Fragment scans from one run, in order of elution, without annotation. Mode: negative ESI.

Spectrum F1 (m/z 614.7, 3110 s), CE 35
329.2 10
340.8 12
372.0 7
394.6 10
413.0 13
433.1 10
472.6 15
477.8 9
524.2 5
540.8 7
546.0 39
547.1 10
551.2 5
553.2 55
561.1 22
567.5 25
568.6 57
571.4 26
577.6 28
578.7 19
585.2 4
586.1 13
588.1 16
596.1 100
596.9 46
597.5 5
605.4 16
610.6 6
615.1 7

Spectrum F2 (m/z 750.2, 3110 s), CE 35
283.4 34
340.1 15
593.6 63
597.1 75
638.0 21
638.7 42
682.1 41
688.3 42
703.9 95
726.7 100
731.8 34
732.8 54
742.8 82

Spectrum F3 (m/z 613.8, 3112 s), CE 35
250.1 38
294.9 17
437.3 14
517.8 35
523.0 37
529.0 41
548.7 10
549.5 32
550.2 43
556.7 46
566.0 20
567.0 15
568.1 57
569.2 22
570.1 73
570.7 9
573.1 96
577.7 9
582.8 27
584.5 21
595.1 24
596.3 100
600.1 65
611.2 18
613.7 53

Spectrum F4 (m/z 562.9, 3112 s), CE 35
231.1 11
312.1 11
313.4 12
329.9 32
345.4 51
375.2 16
386.9 13
390.2 29
391.2 13
398.6 24
456.0 20
470.8 13
472.8 20
479.0 31
489.1 8
490.5 21
495.1 41
505.2 12
516.7 13
517.5 83
518.8 79
519.7 30
531.1 100
542.9 27
545.0 77
545.7 15
552.9 24
562.9 49

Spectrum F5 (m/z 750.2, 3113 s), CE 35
604.9 28
610.0 37
629.7 29
687.7 15
703.9 60
704.8 16
711.7 45
714.2 9
721.6 100
723.0 54
732.0 94
734.6 15

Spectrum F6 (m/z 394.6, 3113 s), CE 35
237.1 17
257.2 17
283.2 19
294.8 19
297.4 10
299.0 14
315.1 8
318.8 13
322.1 4
326.9 29
333.9 7
339.1 6
348.1 55
349.1 97
350.2 29
351.2 34
358.1 14
370.2 4
376.1 100
377.1 99
387.5 59

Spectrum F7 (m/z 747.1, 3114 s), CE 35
525.3 22
654.8 34
673.7 8
680.0 12
682.9 56
701.3 38
702.4 57
716.7 20
728.9 100
737.0 45

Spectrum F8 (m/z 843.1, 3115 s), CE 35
567.3 11
696.9 46
729.4 20
738.9 5
754.4 12
796.5 16
798.4 27
819.6 28
824.7 100

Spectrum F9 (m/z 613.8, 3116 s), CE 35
325.4 16
396.6 13
425.3 7
441.4 28
455.4 15
465.1 22
466.8 19
467.9 42
499.1 21
529.7 21
554.0 9
555.8 29
567.3 100
568.4 7
569.3 35
570.2 11
577.5 55
578.5 69
581.3 24
582.0 18
584.5 22
592.6 45
596.3 34
606.0 38

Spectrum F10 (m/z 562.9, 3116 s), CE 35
236.2 12
255.1 7
305.1 21
309.0 7
373.0 12
388.4 8
413.2 11
415.2 9
419.1 5
430.1 8
433.3 5
467.2 7
489.0 23
489.9 10
491.2 20
494.9 25
503.5 15
516.5 100
517.3 39
524.3 14
527.2 20
539.3 30
545.1 84
563.1 23

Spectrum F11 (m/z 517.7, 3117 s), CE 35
179.0 12
205.2 6
269.0 13
275.1 25
359.9 25
373.9 15
416.0 14
428.3 26
444.1 7
449.0 6
455.2 10
455.9 5
471.1 90
472.0 59
473.9 20
481.5 17
482.2 30
494.2 31
499.1 7
499.9 100
500.8 17
508.7 20
518.0 34

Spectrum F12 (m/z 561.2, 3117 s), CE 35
273.1 39
288.2 8
315.2 7
413.8 13
433.0 12
461.4 16
477.0 10
480.6 57
487.9 21
491.1 14
492.7 21
498.1 28
499.6 14
513.8 7
515.1 31
515.9 9
517.4 10
519.9 20
530.6 83
532.8 43
542.6 78
543.7 100

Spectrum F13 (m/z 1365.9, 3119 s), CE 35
1322.3 91
1323.5 100

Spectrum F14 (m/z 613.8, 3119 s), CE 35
239.2 19
311.0 24
379.3 13
454.2 34
459.8 8
464.9 30
481.3 11
517.9 11
541.9 20
543.1 9
560.8 23
567.3 22
568.5 100
569.3 33
570.0 23
575.1 10
590.8 43
593.6 24
595.2 68
596.2 49
596.9 38
598.1 7
604.7 40
609.0 7

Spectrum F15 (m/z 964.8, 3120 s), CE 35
833.6 25
860.5 11
875.6 21
878.8 100
891.4 17
900.5 14
908.9 12
918.8 15
924.9 24
928.7 22
937.3 36
939.2 32
945.3 19
946.4 91
947.2 13

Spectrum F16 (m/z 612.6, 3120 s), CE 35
296.1 7
307.8 20
315.8 8
413.4 5
442.8 16
452.0 7
485.0 8
516.2 8
523.3 13
524.2 10
524.9 18
531.0 19
544.0 13
544.9 53
548.6 8
551.3 9
557.0 9
565.2 8
568.1 5
569.2 17
576.6 21
583.1 7
588.9 57
592.7 12
594.6 100
595.4 8
604.0 52
612.9 5

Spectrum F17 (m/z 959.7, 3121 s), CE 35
653.2 18
785.7 40
868.8 12
905.3 10
939.1 24
941.4 100

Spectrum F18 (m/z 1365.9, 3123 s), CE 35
1173.5 100
1300.4 36

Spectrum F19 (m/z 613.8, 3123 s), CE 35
283.1 37
501.7 10
518.1 65
522.9 65
526.7 13
530.1 16
540.0 37
545.1 27
545.9 30
551.3 31
560.2 43
567.2 21
567.9 40
569.3 23
578.0 23
582.2 34
583.0 26
585.6 27
586.8 22
587.4 24
589.9 21
593.9 32
595.7 89
596.5 18
597.2 100

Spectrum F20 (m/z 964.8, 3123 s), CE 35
737.9 82
766.6 100
891.8 48
898.9 19
908.6 46
919.5 47
939.5 75
944.6 79
947.1 57
964.6 33

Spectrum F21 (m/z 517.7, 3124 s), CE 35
246.9 7
261.2 9
337.2 31
346.9 11
371.2 20
377.3 6
395.0 9
421.2 13
432.4 8
435.2 5
443.3 9
444.2 14
453.0 12
470.8 53
471.4 21
473.1 37
474.0 39
482.2 11
497.9 8
499.3 100
500.0 12
501.1 17
505.4 13
509.0 6

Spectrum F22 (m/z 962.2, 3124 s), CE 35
729.2 16
879.4 61
916.4 23
934.9 74
944.1 55
944.9 100

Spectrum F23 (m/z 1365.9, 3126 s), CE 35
1276.0 100

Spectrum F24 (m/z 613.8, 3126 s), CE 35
321.9 9
397.0 27
411.5 39
456.2 8
480.0 37
491.4 17
508.1 9
516.8 42
522.1 9
525.8 11
529.1 20
552.4 18
553.4 7
554.9 9
561.9 35
567.1 100
567.8 27
568.9 44
570.5 17
586.2 11
591.6 48
594.9 74
596.1 70
613.5 41

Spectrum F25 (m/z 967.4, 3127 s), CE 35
615.9 26
807.2 100
873.1 8
886.0 15
892.9 8
899.3 35
907.2 9
924.1 8
931.5 10
940.4 10
945.3 13
949.5 26

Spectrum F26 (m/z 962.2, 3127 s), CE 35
790.2 100
899.7 37
917.8 11
939.4 9

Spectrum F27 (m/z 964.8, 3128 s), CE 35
311.3 18
416.3 72
620.2 11
833.4 100
928.1 38
936.6 21
964.5 14

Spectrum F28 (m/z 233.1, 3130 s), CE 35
215.0 100

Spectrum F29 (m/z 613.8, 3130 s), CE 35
372.2 7
467.0 13
517.1 12
545.0 11
555.3 6
557.7 19
567.5 14
568.1 22
577.2 10
578.1 40
595.7 100
596.6 9
604.5 26
609.6 7

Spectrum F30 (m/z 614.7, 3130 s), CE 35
358.0 18
411.0 7
481.2 16
488.3 10
510.7 10
516.0 13
530.6 6
539.6 16
548.1 46
550.3 11
551.3 14
552.8 15
555.9 11
557.8 4
568.2 69
569.3 18
573.0 8
579.1 6
596.8 100
597.9 10

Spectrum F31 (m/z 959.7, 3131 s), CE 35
768.6 32
843.9 20
873.9 38
913.5 33
914.7 62
931.7 35
951.0 59
959.3 100

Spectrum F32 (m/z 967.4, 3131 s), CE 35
797.3 3
799.8 8
806.3 11
807.2 16
807.9 24
905.3 22
930.5 22
948.8 8
949.9 21
951.0 5
958.4 100
967.4 5

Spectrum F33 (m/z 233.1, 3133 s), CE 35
215.2 100

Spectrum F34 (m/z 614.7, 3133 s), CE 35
280.9 10
315.2 4
337.7 9
343.9 10
371.2 12
418.3 24
470.3 8
474.8 8
482.7 8
531.6 17
538.1 5
542.0 13
544.8 10
545.7 25
547.2 39
548.2 9
555.3 6
560.9 8
567.4 27
568.0 100
569.1 7
570.3 16
571.9 17
578.1 7
579.1 24
584.1 5
586.6 9
592.6 13
596.5 33
597.9 40
599.0 4
605.8 17

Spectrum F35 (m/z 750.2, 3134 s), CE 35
561.7 7
606.1 16
642.1 29
650.0 6
660.6 11
666.6 55
674.7 26
679.9 12
686.1 32
703.6 46
704.7 100
714.1 16
715.8 11
727.7 45
731.8 73
732.8 12
733.6 11
741.3 49

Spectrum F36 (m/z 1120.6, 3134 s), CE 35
1012.5 100
1056.9 36
1074.7 21
1102.7 33

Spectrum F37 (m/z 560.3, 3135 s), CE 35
217.8 24
272.2 19
274.3 18
346.4 26
350.0 18
414.8 27
471.2 13
472.2 58
475.3 29
486.9 20
498.0 9
506.3 13
506.9 35
514.2 12
515.1 60
516.7 20
518.3 15
519.7 41
528.2 12
541.8 48
542.8 100
550.6 6

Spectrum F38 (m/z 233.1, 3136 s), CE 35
215.2 100
217.0 3

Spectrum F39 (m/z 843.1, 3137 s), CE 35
345.0 19
477.3 21
511.6 7
675.8 14
683.1 6
730.5 13
769.0 14
813.9 100
834.4 14

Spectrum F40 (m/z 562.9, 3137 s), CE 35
295.2 10
304.0 10
328.1 11
379.3 22
409.5 23
416.5 24
466.4 62
467.1 65
470.6 10
488.3 27
489.2 39
494.9 68
501.1 30
515.0 9
517.1 100
517.8 6
519.3 40
527.2 21
543.7 17
545.1 83
546.0 14
552.9 35
563.2 10

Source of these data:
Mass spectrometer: LTQ-FT (Thermo Fisher Scientific)
Sample: blank or medium control
Project: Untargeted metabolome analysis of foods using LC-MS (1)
